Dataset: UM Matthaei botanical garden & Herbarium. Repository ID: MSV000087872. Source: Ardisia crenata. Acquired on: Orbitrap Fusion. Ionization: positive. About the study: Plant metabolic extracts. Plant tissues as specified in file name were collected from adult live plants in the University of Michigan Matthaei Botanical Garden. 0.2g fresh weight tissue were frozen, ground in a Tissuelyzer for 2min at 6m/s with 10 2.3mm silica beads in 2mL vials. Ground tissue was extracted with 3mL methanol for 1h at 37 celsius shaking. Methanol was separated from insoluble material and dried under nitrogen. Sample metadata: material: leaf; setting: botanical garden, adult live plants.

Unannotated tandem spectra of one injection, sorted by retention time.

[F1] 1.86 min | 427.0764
{"peaks": [[261.0277, 100], [279.0387, 58], [321.0483, 34], [427.0763, 25], [291.0383, 20], [219.0180, 18], [201.0070, 16], [243.0174, 14], [273.0287, 14], [325.9710, 12], [265.0235, 10], [333.0471, 7], [237.0281, 5], [87.1237, 5], [307.8801, 5], [312.2090, 5]]}

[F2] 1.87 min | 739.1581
{"peaks": [[276.9999, 100], [397.0419, 33], [307.0113, 29], [289.0016, 14], [275.9935, 9], [551.2993, 6], [167.8428, 6], [337.0234, 6], [262.7846, 5], [295.0104, 5], [144.9767, 4]]}

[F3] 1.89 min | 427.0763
{"peaks": [[261.0281, 100], [279.0384, 57], [321.0498, 54], [325.9716, 46], [427.0754, 43], [291.0386, 22], [404.0027, 22], [265.0235, 18], [307.9606, 15], [243.0166, 14], [333.0488, 11], [279.9662, 11], [349.9718, 10], [219.0178, 10], [273.0284, 10], [385.9939, 9], [289.9503, 9], [170.9969, 8], [351.0583, 8], [189.0065, 8], [311.9565, 8], [201.0068, 7], [399.0810, 6], [337.2917, 6], [247.0115, 6], [279.0662, 5], [291.9690, 4], [367.9813, 4]]}

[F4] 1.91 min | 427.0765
{"peaks": [[261.0278, 100], [325.9718, 96], [279.0385, 62], [321.0501, 60], [404.0037, 52], [427.0752, 42], [307.9612, 37], [279.9662, 28], [291.0387, 24], [311.9554, 24], [349.9731, 21], [289.9491, 20], [265.0224, 19], [293.9464, 17], [385.9935, 14], [319.9609, 14], [243.0171, 13], [351.0579, 13], [367.9830, 10], [189.0075, 9], [291.9652, 9], [337.9741, 8], [219.0172, 8], [273.0280, 8], [360.0147, 7], [309.9767, 7], [331.9596, 7], [333.0497, 7]]}

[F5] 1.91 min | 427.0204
{"peaks": [[261.0280, 100], [325.9717, 95], [279.0388, 55], [404.0030, 51], [321.0490, 49], [307.9608, 27], [279.9660, 24], [349.9727, 20], [291.0394, 19], [311.9564, 19], [289.9504, 17], [385.9932, 14], [265.0229, 14], [243.0175, 12], [319.9617, 10], [219.0177, 10], [367.9823, 9], [351.0596, 9], [293.9463, 8], [273.0286, 8], [337.9703, 7], [201.0072, 7], [331.9607, 7], [399.0833, 7], [189.0071, 7], [291.9672, 6], [333.0492, 6], [158.9967, 6]]}

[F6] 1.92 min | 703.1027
{"peaks": [[389.0395, 100], [371.0282, 24], [287.0074, 14], [407.0503, 11], [311.0085, 8], [337.3240, 8], [682.8441, 8], [299.0075, 8], [547.7036, 8], [536.0231, 7], [213.0589, 7], [481.2085, 6], [80.0416, 6], [69.0210, 5]]}

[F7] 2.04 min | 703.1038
{"peaks": [[389.0393, 100], [371.0254, 17], [287.0079, 13], [329.0167, 8], [413.0379, 7], [299.0068, 7], [388.9888, 6], [268.9971, 6], [311.0083, 6], [685.0908, 5]]}

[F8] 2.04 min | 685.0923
{"peaks": [[389.0388, 100], [287.0067, 22], [371.0288, 18], [311.0078, 12], [395.0291, 11], [299.0076, 10], [268.9982, 9], [413.0388, 8], [515.0706, 7], [261.0294, 6], [317.0199, 6], [389.0872, 5], [219.0195, 5], [280.9955, 5], [329.0191, 4]]}

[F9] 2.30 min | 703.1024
{"peaks": [[389.0389, 100], [371.0277, 23], [287.0069, 13], [311.0070, 9], [329.0180, 6], [407.0500, 6], [299.0069, 6]]}

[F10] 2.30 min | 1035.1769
{"peaks": [[389.0389, 100], [685.0926, 27], [371.0294, 15], [703.1047, 12], [541.0479, 8], [533.0795, 8], [565.0526, 6], [407.0485, 6], [515.0698, 5], [583.0613, 5], [311.0085, 4]]}

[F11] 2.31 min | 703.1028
{"peaks": [[389.0389, 100], [371.0280, 17], [287.0074, 11], [299.0072, 10], [311.0067, 9], [407.0481, 6], [431.0916, 5], [413.0381, 4]]}

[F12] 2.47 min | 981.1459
{"peaks": [[667.0814, 100], [565.0503, 94], [510.0499, 73], [413.0387, 45], [431.0497, 44], [547.0389, 43], [389.0391, 30], [311.0092, 29], [371.0283, 24], [353.0175, 24], [445.0087, 23], [299.0089, 19], [475.0186, 16], [685.0912, 16], [510.5513, 13], [317.0183, 10], [268.9960, 9], [335.0050, 7], [463.0189, 6], [362.0232, 6], [329.0170, 6], [323.0070, 5], [957.5626, 5], [963.1439, 5], [292.9961, 5], [493.0264, 5], [341.0180, 4], [480.0878, 4]]}

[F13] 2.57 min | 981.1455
{"peaks": [[667.0818, 100], [565.0501, 94], [413.0388, 47], [547.0397, 45], [510.0481, 39], [431.0508, 30], [311.0079, 29], [389.0411, 28], [475.0181, 22], [371.0288, 21], [445.0067, 21], [353.0171, 20], [299.0078, 15], [685.0906, 11], [463.0198, 11], [317.0181, 8], [268.9969, 8], [335.0074, 8], [510.5514, 6], [531.0491, 6], [577.0516, 6], [362.0223, 5], [426.9976, 5], [417.3167, 5], [280.9944, 5], [704.8753, 5], [250.9872, 4], [292.9974, 4]]}

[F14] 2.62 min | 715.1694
{"peaks": [[369.0791, 100], [185.0421, 25], [337.1989, 12], [369.0359, 7], [207.0258, 7], [626.4432, 5], [547.6878, 5], [169.1573, 5], [358.8828, 4]]}

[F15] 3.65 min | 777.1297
{"peaks": [[301.0340, 100], [439.0661, 67], [319.0443, 66], [139.0390, 58], [289.0342, 45], [143.0340, 36], [313.0344, 35], [273.0385, 32], [421.0564, 30], [255.0286, 29], [291.0493, 27], [177.0184, 19], [153.0180, 17], [393.0612, 16], [297.0399, 16], [283.0230, 15], [298.0483, 13], [457.0776, 12], [451.0671, 12], [277.0343, 12], [315.0503, 11], [287.0543, 10], [299.0547, 10], [219.0291, 10], [163.0386, 9], [181.0494, 7], [301.0659, 7], [312.9990, 6]]}

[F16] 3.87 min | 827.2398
{"peaks": [[153.0182, 100], [219.1018, 30], [467.0796, 20], [261.0381, 14], [279.0496, 12], [195.0287, 9], [249.0396, 5], [785.8715, 4], [154.9929, 4], [233.0452, 4]]}

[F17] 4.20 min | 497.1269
{"peaks": [[497.1265, 100], [321.0934, 26], [259.7687, 7], [403.4591, 6], [287.1716, 6], [135.9272, 6], [432.4964, 6], [118.0690, 6]]}

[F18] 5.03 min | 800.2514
{"peaks": [[574.1819, 100], [178.0500, 67], [387.1570, 39], [413.1338, 38], [441.1290, 37], [134.0601, 30], [423.1170, 27], [592.1899, 26], [136.0756, 26], [415.1493, 24], [532.1714, 24], [405.1629, 22], [94.0658, 16], [337.3310, 16], [206.0447, 15], [252.0863, 14], [397.1390, 14], [281.0918, 13], [459.1414, 12], [369.1442, 11], [548.2029, 11], [395.1234, 11], [745.7269, 10], [546.1871, 10], [188.0347, 9], [334.7688, 8], [279.7093, 7], [270.0322, 7]]}

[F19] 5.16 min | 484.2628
{"peaks": [[355.1837, 100], [484.2628, 23], [170.0791, 12], [337.1749, 6], [226.1052, 5], [283.1248, 4]]}

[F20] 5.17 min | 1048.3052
{"peaks": [[574.1811, 100], [592.1924, 39], [178.0495, 29], [624.2192, 29], [441.1284, 25], [606.2119, 23], [134.0600, 20], [387.1554, 20], [413.1342, 20], [423.1181, 19], [532.1705, 16], [405.1643, 15], [337.3363, 12], [136.0759, 12], [337.3748, 9], [447.1752, 8], [750.2098, 8], [415.1517, 8], [188.0345, 7], [252.0870, 7], [206.0450, 7], [745.9325, 6], [160.0397, 6], [600.2763, 6], [910.0331, 6], [135.9975, 6], [1029.0502, 6], [636.7531, 5]]}

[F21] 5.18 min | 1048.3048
{"peaks": [[574.1818, 100], [592.1918, 42], [624.2170, 32], [387.1546, 31], [178.0498, 27], [606.2077, 23], [134.0601, 23], [441.1294, 23], [413.1340, 22], [423.1185, 19], [405.1664, 17], [415.1496, 16], [532.1720, 14], [136.0756, 12], [548.2013, 12], [459.1399, 9], [369.1449, 8], [94.0656, 7], [188.0343, 7], [252.0858, 7], [750.2051, 7], [395.1225, 6], [782.2347, 5], [337.3658, 5], [745.9097, 4], [397.1412, 4], [206.0450, 4], [337.3261, 4]]}

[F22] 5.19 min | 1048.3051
{"peaks": [[574.1808, 100], [592.1951, 35], [624.2171, 31], [387.1567, 27], [441.1308, 26], [606.2074, 22], [178.0504, 21], [423.1179, 21], [405.1663, 20], [413.1353, 20], [532.1719, 15], [134.0606, 14], [136.0757, 12], [337.3814, 11], [415.1502, 11], [337.3398, 10], [397.1401, 8], [206.0452, 8], [548.2010, 6], [255.1153, 6], [428.0692, 6]]}
